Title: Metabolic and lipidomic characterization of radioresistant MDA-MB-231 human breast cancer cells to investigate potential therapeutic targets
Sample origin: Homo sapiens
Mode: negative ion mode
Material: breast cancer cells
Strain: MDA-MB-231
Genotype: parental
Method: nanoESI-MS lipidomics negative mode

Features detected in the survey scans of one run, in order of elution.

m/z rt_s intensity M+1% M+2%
834.3 101 2.4e3 - -
1039.8 101 2.3e3 - -
614.2 101 3.7e3 - -
832.3 101 2.8e3 - -
628.2 101 2.4e3 - -
838.5 101 2.2e3 - -
757.3 101 2.2e3 - -
1011.6 101 2.1e3 - -
644.1 101 2.1e3 - -
534.3 101 4.1e3 - -
809.8 101 3.8e3 80 -
883.6 101 3.1e3 - -
633.0 101 2.8e3 - -
1067.6 101 2.6e3 - -
613.1 101 3.4e3 - -
579.1 101 3.4e3 - -
597.2 101 3.3e3 - -
569.3 101 3.1e3 - -
816.5 101 2.7e3 - -
1065.0 101 2.7e3 - -
533.2 101 2.6e3 - -
599.7 101 2.6e3 - -
750.5 101 2.3e3 - -
620.2 101 2.1e3 - -
610.8 101 5.3e3 - -
808.6 101 4.5e3 - -
557.0 101 4.0e3 - -
784.4 101 3.7e3 - -
886.3 101 3.2e3 - -
539.8 101 2.5e3 - -
804.4 101 2.5e3 - -
512.2 101 2.5e3 - -
553.2 101 2.2e3 - -
484.1 101 2.2e3 - -
404.2 101 2.2e3 - -
590.3 101 3.6e3 - -
776.7 101 3.5e3 - -
911.6 101 2.6e3 54 -
1089.9 101 2.3e3 - -
627.3 101 2.2e3 - -
